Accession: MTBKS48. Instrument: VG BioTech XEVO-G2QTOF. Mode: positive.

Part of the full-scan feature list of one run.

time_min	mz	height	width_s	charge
2.21	116.069	3.9e2	1	-
2.21	169.981	4.7e2	1	-
2.21	186.957	8.4e2	14	-
2.21	113.963	4.4e2	1	-
2.22	140.071	3.7e2	2	-
2.22	141.959	5.0e2	3	-
2.22	166.085	4.6e2	2	-
2.22	141.955	3.8e2	1	-
2.22	306.098	3.7e2	1	-
2.23	197.081	3.5e2	3	-
2.23	192.068	3.4e2	1	-
2.23	169.978	4.2e2	2	-
2.23	141.960	5.1e2	1	-
2.24	148.059	4.5e2	2	-
2.24	290.986	3.6e2	1	-
2.24	147.076	3.5e2	1	-
2.25	208.061	9.7e2	1	-
2.25	191.035	8.5e2	3	-
2.25	271.080	4.0e2	1	-
2.25	371.124	5.8e2	2	-
2.25	163.039	5.3e2	3	-
2.25	192.070	7.5e2	1	-
2.26	245.988	4.5e2	2	-
2.26	228.078	3.7e2	2	-
2.26	443.153	3.3e2	1	-
2.26	181.072	5.0e2	0	-
2.26	165.074	4.3e2	2	-
2.26	145.049	4.1e2	1	-
2.26	217.157	3.4e2	1	-
2.26	113.964	3.9e2	1	-
2.26	245.993	3.7e2	1	-
2.26	163.037	5.9e2	1	-
2.26	263.090	4.0e2	1	-
2.27	498.136	5.5e2	2	-
2.27	250.097	4.1e2	1	-
2.27	127.039	3.8e2	2	-
2.27	438.076	3.7e2	2	-
2.27	371.130	4.3e2	1	-
2.27	174.967	4.2e2	1	-
2.27	119.052	3.3e2	3	-
2.28	165.057	8.4e2	2	-
2.28	256.999	5.5e2	2	-
2.28	87.026	4.7e2	3	-
2.28	141.521	5.5e2	2	-
2.28	217.990	3.5e2	1	-
2.28	186.954	6.3e2	1	-
2.28	421.083	5.3e2	2	1
2.28	364.027	4.1e2	1	-
2.28	182.986	4.1e2	3	-
2.28	168.045	7.3e2	4	-
2.28	98.060	6.4e2	2	-
2.28	148.054	5.2e2	1	-
2.28	116.070	4.5e2	1	-
2.28	120.080	4.9e2	1	-
2.29	184.020	7.1e2	4	1
2.29	174.024	4.2e2	1	-
2.29	245.987	7.4e2	1	-
2.29	361.027	9.4e2	2	1
2.29	169.982	3.4e2	1	-
2.29	186.957	5.4e2	1	-
2.29	125.024	5.9e2	1	-
2.30	148.059	7.8e2	4	1
2.30	164.068	4.8e2	1	-
2.30	182.983	3.9e2	1	-
2.30	130.049	6.7e2	1	-
2.30	120.082	3.8e2	1	-
2.30	390.086	4.4e2	1	-
2.31	141.959	4.2e2	2	-
2.31	245.992	3.6e2	1	-
2.31	143.034	5.1e2	2	-
2.31	148.057	3.5e2	1	-
2.31	247.129	8.8e2	1	-
2.32	204.082	8.2e2	2	-
2.32	154.990	4.3e2	1	-
2.32	113.964	3.5e2	2	-
2.32	258.020	6.7e2	3	-
2.32	247.135	6.4e2	2	-
2.32	130.050	6.2e2	2	-
2.32	558.164	3.4e2	1	1
2.33	247.126	5.2e2	1	-
2.33	128.952	4.4e2	2	-
2.33	182.985	4.6e2	3	-
2.33	186.019	4.0e2	2	-
2.33	394.208	4.7e2	1	-
2.33	258.016	4.7e2	2	-
2.34	291.083	9.9e2	3	-
2.34	117.056	3.4e2	1	-
2.34	394.199	4.9e2	2	1
2.34	253.131	3.7e2	2	-
2.34	231.048	4.3e2	2	-
2.35	307.044	6.0e2	1	-
2.35	138.052	4.8e2	1	-
2.35	311.076	3.4e2	1	-
2.36	127.039	7.8e2	4	-
2.37	394.128	5.1e2	1	1
2.37	134.060	4.9e2	2	-
2.37	358.089	4.5e2	1	-
2.37	311.073	3.8e2	0	-
2.37	107.049	5.5e2	2	-
2.37	327.043	4.6e2	2	-
2.38	327.049	5.5e2	3	-
2.38	150.061	3.6e2	2	-
2.38	190.086	7.8e2	2	-
2.38	128.951	5.2e2	4	-
2.39	302.125	3.9e2	1	-
2.39	320.137	4.9e2	1	-
2.40	302.120	4.3e2	1	-
2.40	140.069	3.8e2	1	-
2.40	394.126	9.0e2	3	1
2.40	223.054	3.7e2	2	-
2.41	157.050	3.5e2	1	-
2.41	103.055	4.5e2	1	-
2.41	242.058	4.3e2	1	-
2.41	358.100	3.5e2	1	-
2.41	320.133	6.6e2	3	-
2.42	112.076	6.6e2	4	-
2.42	559.176	3.6e2	2	1
2.42	141.959	4.6e2	2	-
2.43	182.985	7.0e2	3	-
2.43	140.071	5.4e2	3	-
2.44	342.114	3.8e2	1	-
2.44	385.110	6.2e2	2	-
2.44	169.977	5.1e2	5	-
2.44	116.070	4.1e2	1	-
2.44	162.066	3.6e2	1	-
2.44	132.084	5.4e2	2	-
2.44	130.049	4.2e2	0	-
2.45	358.088	1.0e3	2	1
2.45	194.088	4.9e2	1	-
2.45	163.983	4.1e2	2	-
2.45	146.060	6.9e2	3	-
2.45	195.121	4.5e2	1	-
2.45	154.990	4.8e2	2	-
2.45	141.962	3.8e2	0	-
2.45	320.136	3.6e2	1	-
2.46	162.055	7.8e2	2	-
2.46	233.076	4.1e2	1	-
2.46	223.053	8.1e2	1	-
2.46	342.118	3.7e2	1	-
2.46	642.124	3.7e2	1	-
2.46	194.085	4.8e2	1	-
2.46	163.059	3.4e2	1	-
2.46	195.122	7.1e2	2	-
2.46	182.984	3.8e2	1	-
2.46	389.039	3.4e2	2	-
2.46	643.108	6.5e2	2	-
2.46	225.073	6.2e2	1	-
2.46	85.029	4.8e2	2	-
2.47	109.031	8.4e2	1	-
2.47	221.092	6.4e2	2	-
2.47	256.998	4.2e2	2	-
2.47	439.216	9.4e2	2	-
2.47	317.088	6.8e2	1	-
2.47	97.028	5.3e2	3	-
2.47	178.050	3.8e2	1	-
2.47	213.039	7.2e2	2	-
2.47	279.094	3.6e2	1	-
2.47	109.028	8.4e2	2	1
2.47	279.134	6.8e2	2	-
2.47	271.073	4.2e2	2	-
2.47	130.051	4.0e2	1	-
2.47	339.070	3.7e2	2	-
2.47	301.972	5.1e2	2	-
2.47	334.060	3.7e2	2	-
2.47	249.060	3.5e2	2	-
2.47	936.195	3.4e2	2	1
2.48	312.130	7.2e2	2	-
2.48	642.109	6.9e2	2	-
2.48	159.029	6.6e2	1	-
2.48	105.018	7.2e2	1	-
2.48	349.020	6.0e2	2	-
2.48	358.091	4.3e2	1	-
2.48	317.083	9.2e2	2	-
2.48	145.049	7.8e2	2	-
2.48	232.054	4.3e2	2	-
2.48	461.094	6.5e2	2	-
2.48	154.992	4.1e2	1	-
2.48	556.105	3.7e2	1	-
2.48	479.103	6.3e2	1	-
2.48	130.051	3.4e2	1	-
2.49	225.076	9.9e2	2	-
2.49	209.123	3.4e2	1	-
2.49	308.133	1.0e3	2	-
2.49	85.030	4.7e2	1	-
2.49	178.050	5.0e2	3	-
2.49	169.979	4.1e2	1	-
2.50	240.051	8.6e2	1	-
2.50	184.098	8.8e2	2	1
2.50	206.044	3.5e2	0	-
2.51	134.061	3.9e2	1	-
2.51	242.148	3.8e2	1	-
2.51	471.103	3.9e2	3	-
2.52	221.122	7.4e2	1	-
2.52	242.151	4.1e2	1	-
2.52	253.064	6.2e2	3	-
2.52	243.135	5.0e2	3	-
2.52	240.055	3.7e2	1	-
2.52	130.049	5.3e2	2	-
2.52	341.138	3.7e2	1	-
2.53	184.102	4.1e2	1	-
2.54	319.130	7.8e2	3	-
2.54	182.983	5.0e2	1	-
2.54	240.050	4.5e2	1	-
2.54	154.990	4.5e2	1	-
2.54	225.077	8.6e2	2	-
2.55	128.143	9.4e2	2	-
2.55	128.950	6.8e2	1	-
2.55	182.985	6.3e2	1	-
2.55	194.137	4.4e2	1	-
2.56	175.116	3.5e2	2	-
2.56	211.098	3.8e2	1	-
2.56	113.963	3.3e2	1	-
2.57	116.070	3.6e2	1	-
2.57	203.139	4.4e2	2	-
2.57	128.951	6.2e2	5	-
2.57	233.148	4.8e2	2	1
2.57	219.082	4.4e2	1	-
2.57	206.042	3.8e2	1	-
2.58	225.079	5.1e2	1	-
2.58	141.958	4.3e2	1	-
2.58	210.076	6.1e2	3	-
2.58	158.081	5.6e2	4	-
2.58	130.051	4.0e2	2	-
2.59	125.023	7.3e2	2	-
2.59	182.986	7.1e2	1	-
2.59	229.155	4.2e2	1	-
2.60	117.055	6.8e2	1	-
2.60	188.109	6.1e2	1	-
2.60	393.106	8.6e2	3	1
2.60	190.098	3.6e2	3	-
2.60	199.062	3.4e2	3	-
2.61	207.064	9.8e2	2	-
2.61	171.995	3.9e2	2	-
2.61	394.103	5.2e2	1	-
2.61	146.118	4.0e2	2	-
2.63	194.116	5.6e2	4	1
2.63	170.100	5.1e2	3	-
2.64	453.053	3.9e2	3	-
2.64	453.061	3.8e2	2	-
2.64	182.988	5.9e2	1	-
2.64	240.094	3.9e2	3	-
2.65	239.097	5.2e2	1	-
2.67	199.985	3.3e2	1	-
2.67	127.040	3.8e2	1	-
2.67	335.112	5.5e2	1	-
2.67	110.020	3.7e2	1	-
2.68	261.059	3.7e2	1	-
2.68	128.951	8.0e2	2	-
2.68	186.956	9.9e2	3	-
2.68	182.984	5.6e2	2	-
2.69	114.054	4.8e2	3	-
2.69	154.991	4.2e2	2	-
2.70	261.063	4.9e2	2	-
2.70	169.978	6.2e2	4	-
2.71	182.986	7.1e2	2	-
2.71	171.994	4.0e2	5	-
2.71	110.019	3.7e2	1	-
2.71	487.127	4.8e2	1	-
2.71	434.011	3.6e2	1	-
2.72	486.122	6.9e2	2	-
2.72	130.050	3.9e2	2	-
2.72	299.100	8.8e2	3	-
2.72	186.952	8.0e2	0	-
2.72	161.065	4.3e2	1	-
2.72	213.037	4.0e2	2	-
2.72	171.992	3.9e2	5	-
2.72	285.998	3.7e2	2	-
2.73	487.117	5.0e2	2	1
2.73	486.114	3.8e2	1	-
2.73	434.018	3.8e2	1	-
2.74	229.154	8.0e2	3	-
2.74	239.150	5.7e2	2	-
2.75	154.990	4.8e2	3	-
2.75	316.068	4.2e2	2	-
2.75	169.976	5.4e2	1	-
2.75	277.102	5.2e2	1	-
2.75	486.129	3.8e2	1	-
2.76	141.960	3.7e2	4	-
2.76	128.949	6.0e2	1	-
2.77	298.090	3.5e2	1	-
2.77	154.992	5.1e2	1	-
2.78	204.142	6.6e2	3	-
2.78	362.135	6.0e2	1	-
2.78	229.154	5.4e2	1	-
2.78	250.148	9.7e2	2	-
2.79	245.097	4.9e2	2	-
2.79	130.966	7.8e2	6	-
2.80	169.977	6.9e2	2	-
2.80	394.158	5.0e2	2	-
2.80	154.991	4.9e2	2	-
2.80	110.021	3.9e2	3	-
2.81	182.064	3.6e2	2	-
2.81	130.050	3.7e2	1	-
2.81	113.965	3.4e2	1	-
2.82	128.951	6.4e2	5	-
2.82	265.082	4.1e2	1	-
2.82	209.092	3.5e2	2	-
2.82	192.066	3.5e2	1	-
2.83	190.078	3.8e2	1	-
2.83	307.168	5.2e2	1	-
2.84	159.092	7.0e2	1	-
2.84	237.087	3.5e2	1	-
2.85	334.034	5.4e2	1	-
2.85	333.142	6.8e2	1	-
2.85	307.169	7.8e2	2	-
2.85	243.168	4.4e2	1	-
2.85	130.965	4.8e2	1	-
2.85	243.178	3.5e2	0	-
2.85	396.019	4.2e2	1	-
2.86	334.039	3.6e2	2	-
2.86	117.088	4.7e2	1	-
2.87	196.046	5.6e2	1	-
2.87	536.136	3.3e2	0	-
2.87	117.092	5.4e2	2	-
2.87	334.034	3.6e2	1	-
2.87	344.098	3.4e2	1	-
2.87	164.037	3.9e2	1	-
2.88	155.033	5.3e2	1	-
2.88	344.092	3.7e2	1	-
2.88	190.098	7.2e2	2	-
2.88	475.986	6.2e2	1	1
2.88	536.128	5.0e2	2	-
2.88	82.065	5.6e2	2	-
2.88	164.039	4.7e2	1	-
2.89	114.055	9.0e2	2	-
2.89	235.158	7.9e2	1	-
2.89	155.034	6.8e2	2	-
2.89	196.046	5.4e2	2	-
2.89	127.039	7.2e2	3	-
2.89	137.023	4.5e2	2	-
2.89	82.067	4.4e2	2	-
2.89	474.974	4.9e2	1	-
2.89	396.023	4.3e2	1	-
2.89	343.105	6.6e2	1	-
2.89	177.065	4.9e2	2	-
2.90	177.054	5.0e2	3	-
2.91	231.049	5.5e2	2	-
2.91	163.038	3.5e2	1	-
2.91	173.022	4.5e2	1	-
2.91	192.038	4.3e2	3	-
2.91	405.096	3.4e2	1	-
2.91	125.024	6.2e2	2	-
2.92	474.963	3.5e2	1	-
2.92	130.050	4.4e2	2	-
2.93	128.951	4.8e2	1	-
2.93	146.063	3.7e2	1	-
2.93	231.051	5.2e2	1	-
2.94	478.106	4.8e2	1	-
2.94	394.130	4.2e2	1	-
2.94	154.994	4.3e2	1	-
2.94	231.170	4.3e2	1	-
2.94	162.043	3.8e2	1	-
2.94	378.032	3.6e2	1	-
2.95	377.083	6.0e2	2	-
2.95	158.081	1.0e3	3	-
2.95	127.038	6.2e2	2	-
2.95	132.049	3.7e2	1	-
2.96	394.131	3.6e2	1	-
2.96	130.967	6.6e2	3	-
2.96	191.032	3.7e2	1	-
2.97	141.959	3.8e2	1	-
2.99	127.039	5.5e2	3	-
2.99	141.956	3.5e2	1	-
2.99	323.162	5.4e2	1	-
2.99	413.048	7.2e2	1	-
2.99	283.176	3.8e2	1	-
3.00	307.179	3.4e2	1	-
3.00	179.111	8.1e2	3	-
3.00	182.986	6.1e2	2	-
3.00	169.977	7.9e2	3	-
3.00	193.049	5.3e2	1	-
3.01	141.961	3.8e2	1	-
3.01	323.166	4.7e2	1	-
3.02	128.951	6.8e2	5	-
3.02	171.993	4.9e2	1	-
3.02	155.156	4.3e2	2	-
3.03	154.990	4.8e2	1	-
3.03	155.153	5.9e2	1	-
3.04	440.036	5.1e2	1	-
3.04	425.083	4.1e2	1	-
3.04	147.044	3.5e2	1	-
3.05	440.042	6.3e2	1	-
3.05	139.039	4.5e2	2	-
3.05	131.070	3.8e2	1	-
3.06	467.072	7.0e2	3	-
3.06	422.021	3.7e2	1	-
3.06	224.068	3.6e2	3	-
3.06	136.113	6.4e2	1	-
3.06	452.116	4.0e2	1	-
3.06	161.059	5.6e2	2	-
3.07	494.114	3.5e2	1	-
3.07	548.035	5.0e2	2	-
3.07	234.096	4.7e2	2	-
3.07	239.050	3.5e2	1	-
3.07	203.129	9.3e2	3	-
3.07	175.042	3.3e2	1	-
3.08	190.051	4.9e2	1	-
3.08	862.208	4.4e2	1	1
3.09	250.087	4.0e2	1	-
3.10	174.034	7.0e2	2	-
